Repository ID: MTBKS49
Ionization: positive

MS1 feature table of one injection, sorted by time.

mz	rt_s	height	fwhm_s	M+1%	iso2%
386.841	79	3.6e1	10	-	-
396.996	79	3.4e1	6	-	-
169.035	79	6.4e1	6	-	-
382.841	79	4.5e1	4	-	-
185.983	79	3.9e1	6	-	-
385.839	79	3.5e1	11	-	-
231.972	80	5.0e1	7	-	-
116.953	80	4.8e1	16	-	-
140.994	80	1.5e2	5	-	-
308.978	80	4.2e1	8	-	-
149.933	81	4.8e1	4	-	-
144.966	81	3.6e1	5	-	-
140.954	82	4.4e1	12	-	-
133.032	84	5.1e1	7	-	-
130.967	84	3.7e1	24	-	-
139.987	85	8.5e1	44	-	-
291.969	85	8.2e1	4	-	-
150.057	85	7.4e1	7	-	-
147.942	85	6.1e1	6	-	-
138.974	85	3.6e1	12	-	-
271.972	85	4.4e1	6	-	-
125.968	85	4.0e1	5	-	-
179.048	86	1.4e2	9	-	-
340.079	86	7.8e1	9	-	-
294.959	86	6.6e1	10	-	-
233.057	86	5.7e1	7	-	-
144.961	86	3.6e1	16	-	-
177.055	87	3.6e1	4	-	-
154.967	88	7.0e1	40	-	-
440.979	88	4.2e1	7	-	-
289.979	89	1.4e2	12	-	-
287.974	89	5.8e1	8	-	-
294.955	89	5.7e1	7	-	-
101.965	89	1.5e2	63	-	-
117.961	89	7.9e1	8	-	-
482.103	89	6.6e1	8	-	-
100.507	89	5.5e1	14	-	-
142.990	91	7.9e1	41	-	-
382.839	92	3.5e1	9	-	-
294.965	92	4.2e1	4	-	-
223.064	93	4.2e1	9	-	-
378.980	93	4.2e1	6	-	-
277.030	93	7.9e1	6	-	-
147.933	93	3.9e1	4	-	-
245.004	93	3.7e1	6	-	-
411.004	94	9.9e1	3	26	-
378.985	94	5.0e1	4	-	-
476.005	94	4.1e1	7	-	-
450.841	95	4.7e1	4	-	-
149.933	95	4.5e1	5	-	-
446.896	95	4.5e1	5	-	-
411.008	96	1.0e2	9	-	-
491.968	96	8.9e1	7	-	-
196.047	96	6.3e1	8	-	-
454.848	96	5.1e1	4	-	-
495.968	96	1.4e2	7	-	-
231.973	96	8.5e1	11	-	-
456.848	96	4.5e1	9	-	-
217.956	96	4.4e1	11	-	-
497.973	96	4.1e1	4	-	-
414.011	96	4.0e1	5	-	-
451.845	96	3.7e1	8	-	-
169.974	97	1.2e2	11	-	-
178.036	97	5.2e1	8	-	-
171.969	97	5.1e1	10	-	-
358.096	97	4.7e1	7	-	-
452.843	97	5.9e1	6	-	-
494.973	97	4.5e1	7	-	-
223.970	97	4.5e1	7	-	-
455.846	97	4.4e1	10	-	-
449.846	97	3.5e1	9	-	-
454.843	98	5.5e1	11	-	-
450.849	98	5.1e1	5	-	-
382.845	98	4.1e1	7	-	-
214.964	98	5.2e1	5	-	-
252.970	99	1.1e2	13	-	-
185.972	99	1.0e2	14	-	-
183.961	99	4.4e1	5	-	-
285.937	99	3.9e1	6	-	-
224.972	99	9.0e1	9	-	-
297.081	99	8.1e1	39	-	-
255.993	99	7.9e1	11	-	-
229.966	99	6.4e1	9	-	-
453.849	99	5.1e1	9	-	-
187.967	100	6.9e1	5	-	-
149.933	101	4.3e1	7	-	-
233.969	101	3.9e1	5	-	-
281.052	101	5.6e1	7	-	-
446.890	101	4.3e1	3	-	-
450.843	102	6.1e1	3	-	-
183.965	104	4.0e1	6	-	-
411.029	105	6.4e1	4	-	-
270.095	106	1.5e2	3	-	-
147.942	106	6.7e1	4	-	-
386.840	106	3.5e1	5	-	-
124.039	106	7.2e1	4	-	-
341.032	106	6.5e1	4	-	-
137.964	106	4.2e1	32	-	-
177.053	106	4.1e1	33	-	-
277.068	107	4.7e1	4	-	-
383.842	107	3.7e1	8	-	-
101.016	108	4.6e1	3	-	-
380.838	108	4.6e1	12	-	-
114.959	109	7.2e1	7	-	-
149.938	109	5.3e1	7	-	-
142.988	109	7.1e1	3	-	-
312.128	109	4.6e1	4	-	-
173.985	109	3.6e1	6	-	-
140.952	110	5.5e1	9	-	-
165.054	111	9.2e1	5	-	-
136.074	111	3.8e1	7	-	-
308.086	111	3.6e1	4	-	-
171.989	111	8.2e1	6	-	-
307.076	111	5.3e1	3	-	-
142.990	112	7.0e1	9	-	-
166.072	112	5.5e1	3	-	-
281.049	112	5.0e1	3	-	-
385.846	113	3.7e1	14	-	-
382.840	113	4.5e1	12	-	-
384.836	113	3.9e1	11	-	-
140.953	115	5.2e1	5	-	-
268.101	115	9.3e1	4	-	-
125.967	115	5.6e1	27	-	-
116.956	115	4.4e1	5	-	-
154.967	116	8.0e1	19	-	-
147.939	116	6.3e1	3	-	-
128.952	117	6.2e1	16	-	-
140.949	117	5.3e1	4	-	-
507.992	117	5.6e1	3	-	-
114.958	118	7.8e1	31	-	-
281.052	118	4.1e1	8	-	-
100.960	118	3.5e1	10	-	-
158.961	120	1.6e2	25	-	-
133.105	120	6.0e1	5	-	-
101.507	121	3.9e1	15	-	-
147.935	121	5.8e1	4	-	-
383.838	121	4.1e1	7	-	-
380.841	122	4.6e1	14	-	-
140.033	122	4.3e1	6	-	-
113.964	122	1.0e2	24	-	-
384.843	122	4.1e1	6	-	-
140.953	124	7.0e1	8	-	-
382.841	124	4.3e1	6	-	-
185.986	124	4.1e1	8	-	-
149.933	124	4.8e1	18	-	-
117.961	125	1.3e2	25	-	-
128.952	125	6.5e1	12	-	-
142.989	125	6.0e1	3	-	-
130.967	125	4.7e1	25	-	-
133.976	125	3.9e1	24	-	-
381.844	125	3.8e1	7	-	-
386.841	126	4.1e1	6	31	-
382.836	126	4.4e1	3	-	-
342.136	127	8.6e1	5	-	-
297.084	127	4.4e1	2	-	-
180.087	127	1.1e2	4	-	-
240.927	128	1.5e2	7	-	-
169.966	128	1.3e2	3	-	-
372.902	128	1.3e2	6	-	-
525.938	128	6.7e1	5	-	-
249.924	128	5.5e1	6	-	-
212.930	128	4.1e1	7	-	-
284.957	129	1.2e2	7	-	-
376.900	129	1.2e2	4	-	-
238.956	129	1.1e2	4	-	-
450.047	129	8.8e1	5	-	-
282.934	129	7.6e1	3	-	-
625.822	129	6.4e1	4	-	-
289.906	129	4.7e1	4	-	-
296.932	129	4.4e1	4	-	-
353.929	129	4.4e1	5	-	-
294.938	129	1.5e2	6	-	-
335.919	129	1.4e2	5	-	-
143.112	129	1.4e2	4	-	-
301.975	129	1.0e2	5	-	-
507.961	129	1.0e2	4	-	-
235.006	129	9.9e1	5	-	-
287.897	129	9.8e1	4	-	-
311.958	129	9.7e1	5	-	-
258.936	129	9.2e1	5	-	-
290.924	129	9.1e1	4	-	-
399.926	129	8.7e1	5	-	-
427.926	129	7.4e1	5	-	-
410.889	129	7.0e1	4	-	-
408.884	129	5.7e1	4	-	-
624.824	129	4.7e1	4	-	-
109.982	129	4.6e1	6	-	-
223.488	129	4.1e1	5	39	-
289.896	129	4.1e1	4	-	-
621.817	129	3.8e1	6	-	-
232.475	129	3.7e1	5	-	-
177.972	129	3.6e1	5	-	-
310.962	130	1.5e2	5	-	-
331.926	130	1.5e2	4	-	-
289.018	130	1.3e2	5	-	-
378.917	130	1.3e2	4	-	-
366.959	130	1.2e2	6	-	-
423.935	130	9.9e1	4	-	-
199.925	130	8.6e1	7	-	-
283.007	130	7.8e1	6	-	-
170.964	130	7.6e1	6	-	-
515.904	130	7.4e1	5	-	-
542.927	130	6.8e1	6	-	-
404.910	130	6.8e1	4	-	-
517.901	130	6.4e1	4	-	-
281.900	130	6.2e1	4	-	-
407.885	130	5.9e1	4	-	-
380.936	130	5.8e1	4	-	-
242.461	130	5.8e1	3	-	-
474.925	130	5.5e1	5	-	-
518.922	130	5.4e1	4	-	-
452.048	130	5.2e1	4	-	-
350.986	130	4.9e1	6	-	-
623.815	130	4.5e1	5	-	-
168.967	130	4.4e1	5	-	-
456.951	130	4.4e1	4	-	-
480.811	130	4.3e1	5	-	-
325.932	130	4.2e1	3	-	-
497.933	130	4.0e1	2	-	-
406.887	130	4.0e1	4	-	-
307.461	130	3.8e1	4	-	-
477.922	130	3.8e1	4	-	-
583.786	130	3.5e1	2	-	-
169.968	130	1.5e2	5	-	-
289.016	130	1.2e2	7	-	-
524.951	130	1.0e2	6	-	-
379.929	130	8.8e1	7	-	-
405.916	130	6.3e1	4	-	-
527.926	130	5.7e1	5	-	-
334.928	130	4.5e1	5	-	-
333.925	130	4.4e1	4	-	-
323.041	131	5.3e1	4	-	-
147.951	132	1.2e2	6	-	-
281.049	132	3.5e1	4	-	-
254.159	132	9.6e1	5	-	-
178.987	132	4.1e1	6	-	-
128.949	133	4.9e1	3	-	-
186.980	134	9.6e1	6	-	-
382.836	134	4.1e1	4	-	-
177.053	134	3.6e1	13	-	-
139.988	135	8.8e1	55	-	-
380.838	135	4.1e1	6	-	-
185.990	135	3.8e1	4	-	-
149.937	135	5.0e1	12	-	-
178.992	135	4.4e1	18	-	-
140.995	136	1.2e2	11	-	-
142.991	136	7.3e1	10	-	-
297.083	136	4.9e1	14	-	-
186.970	136	1.5e2	4	-	-
286.141	137	8.0e1	5	-	-
130.966	138	4.9e1	13	-	-
177.057	139	3.8e1	3	-	-
114.959	139	6.7e1	20	-	-
247.990	139	4.6e1	6	-	-
180.065	141	1.4e2	4	-	-
305.119	141	8.5e1	4	-	-
164.071	141	4.7e1	3	-	-
321.093	142	1.0e2	5	17	-
186.001	142	9.6e1	6	-	-
189.992	142	8.5e1	3	-	-
339.062	142	5.9e1	4	-	-
177.051	144	3.9e1	8	-	-
355.051	144	7.9e1	5	-	-
291.081	144	5.8e1	3	-	-
275.110	145	5.4e1	6	-	-
306.037	145	5.3e1	4	-	-
147.933	145	4.9e1	4	-	-
101.506	145	4.6e1	25	-	-
116.964	145	4.1e1	4	-	-
128.954	146	6.1e1	4	-	-
130.969	146	4.1e1	3	-	-
266.149	146	3.7e1	4	-	-
297.083	148	5.4e1	5	-	-
131.052	149	3.7e1	4	-	-
178.052	150	3.6e1	4	-	-
196.060	150	1.0e2	4	-	-
154.967	152	8.5e1	159	-	-
147.939	152	6.7e1	3	-	-
206.000	152	5.2e1	4	-	-
384.840	152	3.6e1	18	-	-
114.958	154	6.4e1	7	-	-
125.966	154	6.0e1	50	-	-
373.007	155	3.6e1	3	-	-
186.982	155	8.3e1	3	-	-
178.990	155	4.7e1	18	-	-
149.934	156	4.8e1	27	-	-
383.840	156	3.7e1	20	-	-
256.043	156	3.4e1	4	-	-
429.132	156	3.4e1	4	-	-
140.994	156	1.3e2	67	-	-
380.840	156	4.1e1	18	-	-
147.935	157	6.0e1	6	-	-
182.966	158	6.9e1	5	-	-
100.962	158	3.8e1	7	-	-
177.057	159	3.6e1	3	-	-
149.024	159	3.6e1	17	-	-
383.838	160	4.0e1	7	-	-
382.839	161	4.8e1	17	-	-
186.971	162	1.6e2	11	-	-
206.044	162	1.5e2	2	-	-
130.967	162	6.1e1	43	-	-
177.052	163	3.8e1	7	-	-
142.992	163	5.0e1	9	-	-
384.844	164	3.8e1	4	-	-
297.084	164	4.8e1	22	-	-
137.967	165	5.0e1	6	-	-
133.976	166	5.1e1	66	-	-
538.017	167	3.8e1	3	-	-
192.141	168	1.2e2	3	-	-
114.960	168	6.7e1	47	-	-
384.841	169	3.8e1	7	-	-
147.935	169	7.2e1	45	-	-
383.841	170	4.2e1	7	-	-
351.070	171	1.4e2	3	-	-
346.069	171	1.1e2	3	-	-
178.035	171	5.9e1	3	-	-
389.047	171	4.5e1	3	-	-
348.070	171	3.5e1	3	-	-
177.039	171	1.5e2	2	-	-
320.137	171	6.0e1	5	-	-
138.979	173	1.1e2	54	-	-
137.964	173	6.1e1	73	-	-
386.845	174	3.7e1	8	-	-
248.971	175	8.6e1	2	12	-
284.991	175	6.6e1	3	-	-
159.970	175	4.5e1	6	-	-
437.017	175	9.9e1	3	-	-
157.975	175	9.5e1	3	-	-
213.035	175	3.8e1	4	-	-
380.844	177	4.3e1	8	-	-
128.952	177	6.7e1	53	-	-
384.842	178	4.3e1	7	-	-
382.842	178	4.6e1	9	-	-
186.967	180	1.5e2	3	-	-
485.120	180	7.6e1	2	-	-
297.081	182	3.9e1	6	-	-
481.972	183	1.0e2	4	21	-
392.144	183	5.6e1	3	-	-
196.046	183	3.5e1	3	-	-
342.100	183	1.0e2	3	-	-
324.092	183	9.9e1	3	-	-
480.974	183	9.6e1	3	-	-
180.050	183	9.5e1	5	-	-
162.040	183	8.8e1	4	-	-
132.048	183	3.6e1	3	-	-
396.017	183	3.4e1	3	-	-
493.973	184	7.9e1	6	22	61
475.979	184	6.8e1	4	-	-
330.208	184	6.1e1	2	-	-
802.118	184	7.5e1	3	-	-
381.067	185	1.5e2	3	-	-
383.073	185	8.7e1	3	-	-
281.049	185	3.4e1	6	-	-
125.965	186	5.8e1	10	-	-
425.047	188	1.3e2	3	-	-
384.021	188	1.1e2	3	-	-
389.000	188	1.1e2	4	-	-
339.985	188	9.5e1	3	-	-
139.988	188	8.4e1	14	-	-
629.062	188	7.4e1	2	-	-
382.022	188	6.2e1	3	-	-
154.025	188	6.8e1	3	-	-
427.037	188	5.3e1	3	-	-
390.997	188	4.6e1	4	-	-
324.107	188	3.9e1	4	-	-
423.035	188	3.7e1	3	-	-
177.057	188	3.7e1	6	-	-
136.015	188	3.5e1	3	-	-
413.138	189	9.4e1	3	-	-
177.053	189	4.6e1	17	-	-
114.957	190	5.8e1	7	-	-
307.167	190	6.9e1	4	-	-
422.137	191	7.3e1	3	-	-
297.084	191	3.6e1	7	-	-
142.991	191	5.1e1	6	-	-
384.841	193	4.3e1	19	-	-
607.264	194	3.4e1	3	82	-
141.959	194	1.3e2	19	-	-
113.964	194	1.2e2	157	-	-
149.932	195	6.2e1	35	-	-
176.968	196	5.9e1	5	-	-
339.056	197	8.0e1	3	-	-
429.009	197	5.7e1	3	-	-
382.841	197	3.6e1	19	-	-
114.957	198	5.2e1	3	-	-
380.840	198	4.1e1	7	-	-
470.080	199	9.6e1	4	27	-
308.027	199	1.4e2	4	-	-
381.138	199	6.6e1	3	-	-
508.985	200	1.0e2	4	-	-
422.020	200	1.1e2	4	-	-
546.014	200	7.3e1	5	-	-
259.121	200	6.6e1	4	-	-
425.029	200	5.7e1	4	-	-
352.090	200	4.6e1	4	-	-
177.055	202	3.8e1	13	-	-
186.969	204	1.3e2	3	-	-
182.963	204	6.8e1	26	-	-
380.838	205	3.9e1	8	-	-
383.839	205	3.7e1	15	-	-
